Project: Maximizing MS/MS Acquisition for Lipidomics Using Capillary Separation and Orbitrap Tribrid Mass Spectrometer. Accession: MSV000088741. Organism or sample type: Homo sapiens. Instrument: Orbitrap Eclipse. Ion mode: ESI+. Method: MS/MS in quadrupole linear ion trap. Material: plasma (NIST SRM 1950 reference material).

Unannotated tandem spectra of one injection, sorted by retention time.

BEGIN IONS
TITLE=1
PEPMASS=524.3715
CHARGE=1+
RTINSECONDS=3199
506.749 8
506.319 21
489.183 5
428.984 5
358.879 5
334.407 5
184.017 100
102.127 5
82.992 5
71.101 7
END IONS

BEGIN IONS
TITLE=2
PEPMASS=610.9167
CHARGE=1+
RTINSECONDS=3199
510.847 19
468.831 13
426.696 12
415.981 20
356.716 14
356.079 100
355.084 59
299.994 16
285.974 11
239.281 25
END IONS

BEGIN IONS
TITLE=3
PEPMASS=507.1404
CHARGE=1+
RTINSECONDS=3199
465.844 33
423.746 51
412.216 21
411.901 23
395.687 15
381.808 69
353.794 66
123.994 42
123.008 100
104.129 19
END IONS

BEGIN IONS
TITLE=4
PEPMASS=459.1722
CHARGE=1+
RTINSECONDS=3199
383.387 32
300.048 100
296.131 33
240.036 46
239.085 74
225.042 79
220.985 38
167.956 30
167.062 66
148.969 68
END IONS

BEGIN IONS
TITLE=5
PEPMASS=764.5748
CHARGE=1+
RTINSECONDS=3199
688.632 2
625.505 11
555.114 2
388.339 2
264.198 5
185.110 2
184.150 100
124.869 2
104.143 2
102.140 28
END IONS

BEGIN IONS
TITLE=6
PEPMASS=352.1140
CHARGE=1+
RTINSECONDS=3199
310.002 2
299.057 2
281.210 2
103.044 2
101.042 6
99.029 100
83.084 3
73.997 2
57.034 4
54.929 3
END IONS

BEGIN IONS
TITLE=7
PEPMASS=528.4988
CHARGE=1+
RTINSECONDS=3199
513.505 7
512.243 7
369.262 15
356.665 8
184.032 20
104.134 21
103.137 29
102.066 100
88.086 33
86.902 7
END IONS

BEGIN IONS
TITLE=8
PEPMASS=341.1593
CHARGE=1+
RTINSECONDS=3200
325.982 31
99.967 40
99.076 100
92.068 17
91.022 57
74.039 21
73.041 56
71.032 10
56.899 15
54.948 11
END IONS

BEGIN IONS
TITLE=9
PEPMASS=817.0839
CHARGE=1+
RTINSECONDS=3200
552.095 33
551.631 23
526.125 21
524.869 37
509.797 22
493.928 25
468.016 14
425.429 14
383.890 21
184.115 100
END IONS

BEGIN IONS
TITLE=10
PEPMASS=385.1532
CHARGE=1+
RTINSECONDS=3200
358.771 51
301.112 35
241.119 46
239.088 25
227.042 100
225.978 32
225.040 75
223.024 43
167.023 44
148.966 26
END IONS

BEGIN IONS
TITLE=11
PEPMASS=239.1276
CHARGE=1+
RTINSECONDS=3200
221.065 91
183.052 17
133.143 14
105.128 40
102.099 100
95.016 31
91.090 66
89.060 31
72.991 34
56.984 37
END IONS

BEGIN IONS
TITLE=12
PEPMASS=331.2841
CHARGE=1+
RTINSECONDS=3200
313.335 17
149.039 16
109.072 12
102.094 14
98.973 100
95.023 14
91.030 10
85.026 12
71.022 16
56.992 20
END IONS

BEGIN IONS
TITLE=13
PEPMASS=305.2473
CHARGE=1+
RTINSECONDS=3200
215.159 7
199.028 5
142.961 4
113.022 14
111.053 100
98.966 13
88.063 5
80.896 4
71.071 4
68.982 37
END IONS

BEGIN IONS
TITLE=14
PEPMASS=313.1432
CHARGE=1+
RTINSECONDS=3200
226.147 66
203.027 100
148.947 55
139.130 85
121.057 58
92.056 48
91.024 63
70.933 37
57.022 43
54.963 61
END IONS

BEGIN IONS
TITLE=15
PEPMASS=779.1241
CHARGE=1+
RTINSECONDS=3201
718.807 29
614.257 28
594.991 28
550.035 33
545.716 25
517.717 46
513.927 100
471.810 49
387.822 34
88.090 45
END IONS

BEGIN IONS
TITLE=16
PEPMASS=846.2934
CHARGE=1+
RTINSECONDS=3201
456.190 22
369.037 47
298.798 42
295.110 30
239.087 100
225.002 92
221.144 86
166.953 31
144.032 24
81.060 21
END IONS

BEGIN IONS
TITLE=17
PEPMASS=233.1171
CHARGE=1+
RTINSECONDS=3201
215.040 41
205.038 32
186.998 22
159.033 37
120.898 31
107.028 19
105.082 26
93.056 20
58.888 38
57.031 100
END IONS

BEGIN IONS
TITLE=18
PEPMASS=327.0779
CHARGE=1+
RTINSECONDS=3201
252.066 6
239.075 100
233.903 6
226.907 5
225.051 31
221.070 90
102.119 7
98.884 23
73.052 5
57.022 6
END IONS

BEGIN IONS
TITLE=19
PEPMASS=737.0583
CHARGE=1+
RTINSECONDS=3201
585.043 30
552.851 100
525.932 50
510.937 38
483.908 22
468.787 26
426.799 30
384.730 39
102.078 84
88.039 16
END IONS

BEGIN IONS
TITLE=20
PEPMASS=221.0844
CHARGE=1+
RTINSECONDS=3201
209.006 6
177.047 5
149.010 100
107.045 5
95.006 4
93.031 12
91.025 18
88.991 4
74.991 8
72.989 22
END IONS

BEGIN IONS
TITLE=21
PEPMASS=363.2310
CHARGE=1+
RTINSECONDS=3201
335.063 1
327.405 2
285.195 2
284.188 1
250.972 3
148.962 27
102.107 100
95.110 1
89.113 2
57.025 15
END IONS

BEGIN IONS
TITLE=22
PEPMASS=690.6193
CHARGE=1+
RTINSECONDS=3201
549.485 15
548.937 12
469.044 11
369.334 100
243.087 12
201.132 11
184.019 29
161.136 14
135.033 15
121.129 12
END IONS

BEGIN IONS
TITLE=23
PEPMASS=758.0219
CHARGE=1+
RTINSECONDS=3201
429.101 14
415.071 18
358.989 29
355.073 14
299.082 53
281.049 11
239.156 11
225.071 11
184.060 100
149.032 12
END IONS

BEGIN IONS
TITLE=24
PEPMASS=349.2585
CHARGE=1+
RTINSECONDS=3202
229.014 12
213.129 5
163.054 3
148.943 9
147.110 32
137.150 3
121.100 4
102.091 100
98.964 3
88.045 28
END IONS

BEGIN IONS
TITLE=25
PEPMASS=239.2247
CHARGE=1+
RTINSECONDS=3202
221.037 100
123.084 14
105.002 45
102.083 79
91.019 81
89.037 33
73.038 32
59.055 15
57.027 36
44.939 31
END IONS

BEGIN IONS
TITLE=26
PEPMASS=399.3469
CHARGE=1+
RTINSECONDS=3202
373.059 13
372.682 21
356.862 34
277.095 19
267.199 29
249.067 22
110.890 17
100.998 15
88.072 100
57.076 21
END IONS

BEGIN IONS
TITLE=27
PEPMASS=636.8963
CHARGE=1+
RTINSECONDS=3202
622.224 55
604.551 79
560.281 54
501.952 51
499.887 100
485.766 55
473.673 53
472.880 68
387.672 44
339.309 72
END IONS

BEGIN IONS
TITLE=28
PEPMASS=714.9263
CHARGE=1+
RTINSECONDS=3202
604.963 31
577.729 64
513.820 28
510.005 100
482.716 39
467.921 58
440.776 38
425.810 77
398.656 36
383.782 57
END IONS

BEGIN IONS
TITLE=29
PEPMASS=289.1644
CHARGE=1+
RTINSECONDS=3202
271.257 26
243.067 16
229.096 19
171.094 18
121.029 35
98.983 100
95.074 24
87.986 28
56.984 16
54.988 25
END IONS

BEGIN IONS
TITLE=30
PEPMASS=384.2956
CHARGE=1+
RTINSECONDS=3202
367.091 23
356.943 63
327.997 32
213.012 25
197.976 45
141.930 21
117.131 32
97.035 29
88.070 34
58.926 100
END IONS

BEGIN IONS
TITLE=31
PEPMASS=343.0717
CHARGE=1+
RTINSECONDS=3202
326.989 57
283.306 37
254.903 85
163.001 98
115.088 27
104.976 58
102.100 89
91.070 100
72.931 85
56.920 55
END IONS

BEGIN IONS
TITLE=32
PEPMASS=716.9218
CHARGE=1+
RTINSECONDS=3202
580.040 65
522.669 52
515.742 46
511.929 100
470.016 40
469.655 40
442.781 68
427.984 47
400.826 40
385.718 43
END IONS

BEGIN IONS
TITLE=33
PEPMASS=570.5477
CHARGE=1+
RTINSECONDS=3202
272.272 62
225.245 95
135.165 36
120.986 47
109.074 100
95.026 99
89.065 42
83.082 41
81.005 86
68.939 58
END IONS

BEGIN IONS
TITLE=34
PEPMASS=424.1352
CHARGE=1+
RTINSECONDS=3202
381.856 12
354.267 6
353.668 26
239.010 12
133.086 8
100.962 6
99.067 100
89.053 9
88.116 13
57.024 5
END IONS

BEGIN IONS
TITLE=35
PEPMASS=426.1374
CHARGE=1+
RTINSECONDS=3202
383.753 68
369.806 24
357.696 19
356.013 100
354.873 29
348.961 19
271.022 41
228.928 49
101.036 57
59.033 17
END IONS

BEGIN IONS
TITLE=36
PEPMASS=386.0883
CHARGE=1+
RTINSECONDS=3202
357.745 100
300.146 28
240.099 32
239.262 24
226.045 59
225.055 56
222.133 39
221.064 15
74.099 19
73.013 17
END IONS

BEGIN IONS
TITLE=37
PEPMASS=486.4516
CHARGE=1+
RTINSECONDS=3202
402.409 11
374.236 8
358.899 33
356.897 8
201.967 12
142.825 10
102.135 83
81.087 10
59.991 100
59.033 27
END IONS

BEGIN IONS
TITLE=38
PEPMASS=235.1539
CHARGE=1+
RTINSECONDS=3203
217.133 11
179.071 92
161.028 4
133.109 6
123.084 11
118.099 8
109.106 6
101.066 6
95.100 7
56.940 100
END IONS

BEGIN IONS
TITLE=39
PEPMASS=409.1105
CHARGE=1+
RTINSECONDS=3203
356.875 19
354.749 22
352.931 18
349.104 15
271.236 40
270.880 61
229.231 14
228.926 100
102.131 16
88.103 21
END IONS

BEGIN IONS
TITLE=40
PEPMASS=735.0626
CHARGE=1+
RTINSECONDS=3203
618.023 65
550.886 59
508.954 100
467.041 71
424.987 49
382.861 32
354.947 52
184.010 36
88.078 72
74.108 62
END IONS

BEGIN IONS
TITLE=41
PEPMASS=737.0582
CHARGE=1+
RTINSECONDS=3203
586.038 9
585.672 7
553.956 36
526.963 24
512.215 8
427.847 8
357.209 7
102.124 100
88.096 15
74.051 9
END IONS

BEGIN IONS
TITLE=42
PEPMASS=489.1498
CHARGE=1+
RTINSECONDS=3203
418.948 100
411.129 88
401.152 20
400.833 22
393.072 16
148.969 17
123.041 26
105.142 99
102.066 22
74.004 18
END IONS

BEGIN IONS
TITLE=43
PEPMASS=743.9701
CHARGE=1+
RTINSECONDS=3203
705.148 20
623.137 16
541.972 34
540.937 16
473.186 14
472.723 20
442.970 15
431.353 22
184.007 100
88.125 45
END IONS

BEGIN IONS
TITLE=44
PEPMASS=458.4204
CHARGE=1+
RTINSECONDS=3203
385.064 21
308.127 51
203.004 60
201.987 39
199.207 54
165.147 25
127.169 95
108.921 21
102.106 79
88.058 100
END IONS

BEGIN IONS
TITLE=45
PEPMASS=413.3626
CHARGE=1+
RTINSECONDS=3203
395.120 8
358.041 11
355.933 22
312.102 8
285.231 10
142.978 6
110.948 6
102.076 100
101.044 8
57.017 10
END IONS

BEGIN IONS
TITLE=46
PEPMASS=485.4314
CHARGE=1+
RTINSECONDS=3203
467.277 17
402.074 16
401.677 51
401.277 17
373.986 19
357.748 50
324.240 18
284.219 21
202.106 36
58.954 100
END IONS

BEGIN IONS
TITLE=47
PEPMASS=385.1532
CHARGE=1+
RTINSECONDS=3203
355.053 33
227.122 13
226.014 15
147.019 48
129.033 100
110.953 65
100.999 20
90.995 15
71.101 20
56.988 12
END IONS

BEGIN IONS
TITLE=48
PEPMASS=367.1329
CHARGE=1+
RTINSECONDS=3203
350.083 4
266.215 9
198.064 32
197.123 33
142.009 4
125.033 4
101.005 100
88.071 14
86.962 9
58.951 23
END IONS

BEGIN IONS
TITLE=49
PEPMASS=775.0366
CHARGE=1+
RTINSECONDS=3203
715.011 65
604.997 65
578.041 59
541.941 71
513.827 75
509.830 83
467.799 55
425.751 72
315.322 100
314.269 77
END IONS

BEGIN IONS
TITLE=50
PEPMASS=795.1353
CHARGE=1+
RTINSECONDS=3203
583.818 8
552.146 15
551.779 6
524.867 11
509.923 8
439.847 3
184.091 6
183.783 4
103.131 7
102.113 100
END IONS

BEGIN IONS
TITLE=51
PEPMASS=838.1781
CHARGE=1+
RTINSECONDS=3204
652.820 25
585.036 51
553.277 30
552.971 100
551.981 17
526.076 52
511.126 36
313.090 16
285.249 17
183.987 74
END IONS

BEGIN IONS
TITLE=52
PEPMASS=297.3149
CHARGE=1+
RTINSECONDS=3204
283.003 20
228.949 20
226.978 100
226.054 20
225.094 42
91.033 18
81.014 29
73.054 34
56.979 34
54.915 53
END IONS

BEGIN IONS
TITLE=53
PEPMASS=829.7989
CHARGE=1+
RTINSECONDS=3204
646.592 7
573.396 4
570.563 100
523.537 43
272.263 5
225.163 7
184.022 42
109.084 3
95.035 5
81.091 3
END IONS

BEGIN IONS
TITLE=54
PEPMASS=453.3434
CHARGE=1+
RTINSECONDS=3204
435.270 100
383.721 10
336.217 15
326.396 17
249.164 13
226.088 22
210.190 28
208.915 19
185.068 10
122.971 15
END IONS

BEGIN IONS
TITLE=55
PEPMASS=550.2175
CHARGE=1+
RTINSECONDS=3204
511.046 7
510.717 8
468.814 32
426.807 70
384.747 100
356.747 38
240.054 5
239.028 8
223.025 5
221.019 5
END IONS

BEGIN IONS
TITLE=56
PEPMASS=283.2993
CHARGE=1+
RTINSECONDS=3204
142.101 100
88.103 37
55.006 10
END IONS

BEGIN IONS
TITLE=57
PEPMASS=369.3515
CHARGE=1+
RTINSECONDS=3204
357.742 24
355.048 24
284.992 50
147.033 48
129.043 100
111.031 74
101.047 48
91.048 35
73.003 30
71.022 20
END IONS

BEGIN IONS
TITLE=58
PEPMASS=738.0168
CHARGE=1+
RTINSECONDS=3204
585.967 38
554.052 100
526.958 34
511.092 22
443.923 16
442.678 19
426.752 16
385.823 18
103.092 20
88.037 20
END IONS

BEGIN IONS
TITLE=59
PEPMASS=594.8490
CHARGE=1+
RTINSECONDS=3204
512.753 51
485.871 33
443.328 35
442.738 36
428.855 100
428.140 35
400.768 54
384.917 34
310.185 34
213.140 44
END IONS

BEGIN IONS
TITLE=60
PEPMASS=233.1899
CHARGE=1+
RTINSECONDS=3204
215.090 55
187.056 28
178.101 35
177.049 46
163.166 38
145.034 41
135.080 36
121.052 53
58.949 67
56.972 100
END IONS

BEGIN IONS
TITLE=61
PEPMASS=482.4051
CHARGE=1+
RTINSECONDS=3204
370.773 35
354.923 27
283.246 69
184.190 28
142.036 30
133.070 100
111.150 20
89.116 46
88.110 30
85.086 34
END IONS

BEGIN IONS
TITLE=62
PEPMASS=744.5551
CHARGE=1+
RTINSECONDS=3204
709.748 4
621.927 14
603.555 33
540.071 10
512.947 8
498.244 6
497.141 4
428.890 8
413.705 7
184.046 100
END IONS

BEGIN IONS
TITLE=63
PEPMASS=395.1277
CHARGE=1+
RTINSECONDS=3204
301.037 53
225.078 100
197.153 73
121.045 93
105.006 25
96.978 44
89.035 23
88.081 24
83.063 20
57.073 29
END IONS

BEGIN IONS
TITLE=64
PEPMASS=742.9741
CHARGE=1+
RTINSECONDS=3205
620.203 27
619.852 37
537.859 100
524.950 22
510.893 63
496.034 24
495.667 27
468.795 42
383.914 32
184.137 31
END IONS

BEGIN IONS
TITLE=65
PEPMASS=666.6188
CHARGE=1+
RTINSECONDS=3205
650.599 5
426.718 5
371.364 15
370.116 11
369.382 100
175.103 7
161.118 11
147.042 6
123.118 12
102.068 13
END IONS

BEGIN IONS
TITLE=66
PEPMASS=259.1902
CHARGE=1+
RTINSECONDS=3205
241.097 88
217.140 71
175.098 88
132.970 47
128.923 100
123.015 96
121.057 59
111.058 100
83.041 54
56.989 55
END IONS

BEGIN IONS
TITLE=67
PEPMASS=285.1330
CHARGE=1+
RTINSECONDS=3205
269.082 50
267.134 46
225.059 39
144.059 92
142.929 60
141.982 47
99.029 82
88.002 45
71.045 37
56.974 100
END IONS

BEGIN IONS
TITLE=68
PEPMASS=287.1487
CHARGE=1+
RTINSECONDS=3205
268.944 30
213.239 22
147.009 26
135.126 25
111.127 66
99.070 100
71.058 30
68.963 76
57.031 24
54.900 34
END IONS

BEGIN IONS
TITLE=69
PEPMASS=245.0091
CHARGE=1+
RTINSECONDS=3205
162.949 55
160.956 57
145.038 54
142.994 35
118.900 100
105.053 44
99.028 83
84.026 86
83.073 92
54.983 90
END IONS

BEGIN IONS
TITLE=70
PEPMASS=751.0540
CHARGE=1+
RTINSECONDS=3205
706.413 5
631.099 6
570.469 7
554.077 4
539.277 5
482.193 7
438.857 6
398.880 6
88.106 100
72.994 5
END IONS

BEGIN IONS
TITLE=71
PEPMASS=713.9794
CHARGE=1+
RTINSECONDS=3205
603.887 34
576.968 100
561.994 27
508.910 69
482.050 38
467.115 49
466.797 45
439.832 61
424.833 84
382.833 63
END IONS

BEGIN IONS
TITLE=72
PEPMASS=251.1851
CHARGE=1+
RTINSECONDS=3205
235.179 67
234.189 20
195.973 39
150.001 24
148.945 21
102.123 100
101.044 26
88.082 21
58.904 58
57.005 22
END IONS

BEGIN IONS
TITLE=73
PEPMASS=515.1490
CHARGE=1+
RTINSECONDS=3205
426.741 13
421.068 14
399.005 9
388.929 14
384.667 26
356.891 25
121.091 10
102.106 12
89.082 28
88.058 100
END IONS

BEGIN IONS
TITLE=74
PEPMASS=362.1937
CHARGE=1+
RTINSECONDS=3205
362.197 100
344.993 9
344.219 8
334.350 8
232.070 12
229.109 7
182.035 7
121.066 11
88.085 48
57.040 8
END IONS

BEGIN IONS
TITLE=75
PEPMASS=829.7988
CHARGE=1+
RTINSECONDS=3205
771.482 13
647.536 16
571.463 44
570.519 44
523.226 9
368.330 10
272.291 9
225.149 12
184.027 100
95.133 9
END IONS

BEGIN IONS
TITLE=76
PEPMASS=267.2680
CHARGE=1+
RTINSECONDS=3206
249.107 16
149.012 17
123.166 15
109.073 24
98.968 20
97.102 22
94.998 31
71.074 18
69.064 23
57.000 100
END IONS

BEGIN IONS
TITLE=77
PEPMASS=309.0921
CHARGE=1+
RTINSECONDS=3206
262.974 3
175.041 2
122.891 19
116.995 8
109.137 3
107.083 2
100.967 2
85.091 2
58.944 100
56.996 14
END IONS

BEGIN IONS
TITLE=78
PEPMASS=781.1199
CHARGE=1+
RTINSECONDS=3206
722.647 19
598.459 21
584.009 48
552.007 100
524.824 35
510.215 17
425.757 11
183.964 24
146.845 22
88.035 80
END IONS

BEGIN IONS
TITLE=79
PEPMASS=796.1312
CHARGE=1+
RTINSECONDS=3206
789.495 24
636.881 20
587.814 21
587.075 41
586.738 43
554.903 100
527.797 23
512.910 32
470.864 26
183.857 29
END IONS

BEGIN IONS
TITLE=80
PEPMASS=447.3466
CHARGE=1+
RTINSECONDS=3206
362.082 47
360.897 14
166.896 15
149.988 57
149.049 100
102.003 17
85.896 13
85.095 19
72.996 18
71.072 20
END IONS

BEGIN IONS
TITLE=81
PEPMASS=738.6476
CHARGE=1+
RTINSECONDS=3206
687.417 2
637.034 2
545.519 3
534.629 2
507.942 3
465.758 2
451.455 2
185.052 21
184.103 100
102.112 11
END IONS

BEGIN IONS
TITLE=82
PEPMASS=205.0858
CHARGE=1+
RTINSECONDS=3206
187.968 53
178.023 72
159.882 36
150.071 89
135.151 34
133.057 100
124.043 35
120.959 29
118.984 26
114.951 36
END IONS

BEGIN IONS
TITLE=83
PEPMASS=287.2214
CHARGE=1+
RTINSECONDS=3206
270.859 14
175.082 16
124.966 15
111.126 64
99.131 100
97.041 22
81.002 27
68.999 44
57.061 20
54.951 25
END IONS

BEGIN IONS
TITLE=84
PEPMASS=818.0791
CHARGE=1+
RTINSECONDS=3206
584.911 59
557.792 51
553.052 100
526.841 46
521.780 47
510.804 50
426.740 64
384.694 53
185.080 46
184.027 75
END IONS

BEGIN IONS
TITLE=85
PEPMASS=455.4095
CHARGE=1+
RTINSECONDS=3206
413.723 55
413.247 65
385.886 52
357.764 65
357.405 79
355.788 58
230.847 67
101.048 73
88.028 100
71.000 67
END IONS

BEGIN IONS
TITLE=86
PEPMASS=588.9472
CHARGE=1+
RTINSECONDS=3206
547.768 21
483.838 33
456.763 63
441.728 86
414.311 45
399.825 60
373.028 70
371.970 19
357.911 100
357.035 29
END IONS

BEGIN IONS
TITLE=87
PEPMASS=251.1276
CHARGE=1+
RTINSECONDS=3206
233.174 9
191.170 5
177.102 3
152.993 4
149.047 21
120.069 6
98.917 18
94.951 8
58.902 100
57.005 12
END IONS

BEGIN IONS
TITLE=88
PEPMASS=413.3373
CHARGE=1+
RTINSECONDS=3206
371.770 7
357.806 26
353.053 7
147.055 8
129.038 17
111.135 21
102.141 100
101.055 12
71.042 18
56.928 11
END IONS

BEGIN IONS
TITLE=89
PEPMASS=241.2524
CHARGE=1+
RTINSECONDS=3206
223.061 61
198.926 28
185.124 48
110.933 34
104.996 51
95.104 39
71.067 30
68.969 58
57.019 100
55.001 75
END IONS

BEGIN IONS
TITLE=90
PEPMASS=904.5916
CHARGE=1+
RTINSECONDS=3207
627.606 39
605.971 19
605.539 66
603.543 100
341.362 46
306.137 28
184.052 27
103.898 16
102.060 21
95.055 15
END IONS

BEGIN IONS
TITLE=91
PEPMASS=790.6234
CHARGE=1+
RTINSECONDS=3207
756.625 3
708.529 3
556.481 4
547.454 5
481.707 3
442.500 5
185.972 7
185.084 23
184.024 100
86.027 6
END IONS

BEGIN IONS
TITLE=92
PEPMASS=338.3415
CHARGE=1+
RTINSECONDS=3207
305.235 28
249.141 27
227.226 37
210.035 40
209.223 34
182.077 36
165.118 49
100.110 37
83.040 35
56.973 100
END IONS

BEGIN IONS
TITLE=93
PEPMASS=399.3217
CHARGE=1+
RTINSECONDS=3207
299.140 48
213.071 35
199.034 100
129.051 56
111.049 49
88.031 67
83.056 43
71.012 44
56.980 88
54.969 34
END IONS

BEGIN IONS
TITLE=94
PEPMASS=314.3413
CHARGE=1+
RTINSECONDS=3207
226.148 3
225.077 100
153.086 5
149.962 22
149.008 31
99.093 11
92.126 41
91.076 63
81.046 46
56.968 6
END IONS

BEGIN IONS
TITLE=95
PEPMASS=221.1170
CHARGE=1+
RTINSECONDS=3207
207.987 5
166.038 5
138.064 7
92.058 48
91.102 100
88.027 9
87.000 9
73.986 52
72.968 86
56.899 5
END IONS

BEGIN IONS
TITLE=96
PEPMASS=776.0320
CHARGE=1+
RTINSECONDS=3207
716.033 88
606.074 35
579.018 67
542.939 79
514.700 36
510.956 100
468.902 80
441.837 29
426.691 34
384.842 36
END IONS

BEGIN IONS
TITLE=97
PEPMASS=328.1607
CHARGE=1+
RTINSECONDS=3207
239.112 100
238.736 7
234.034 6
224.965 36
221.087 88
153.098 7
98.990 19
91.064 8
72.901 9
56.971 8
END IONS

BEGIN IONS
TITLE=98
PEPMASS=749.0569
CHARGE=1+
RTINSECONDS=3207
689.328 33
625.703 21
565.658 21
517.343 18
488.879 12
484.789 14
436.800 12
368.070 11
174.971 14
102.120 100
END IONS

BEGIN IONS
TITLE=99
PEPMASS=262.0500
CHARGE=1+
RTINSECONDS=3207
219.940 14
217.960 16
216.028 9
189.948 12
177.958 100
160.005 32
159.016 26
132.906 11
99.071 48
56.925 12
END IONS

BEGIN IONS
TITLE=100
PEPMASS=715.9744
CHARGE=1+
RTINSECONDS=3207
591.897 34
578.905 84
563.779 31
510.911 100
483.829 51
468.881 85
441.902 41
426.808 92
384.849 98
356.723 31
END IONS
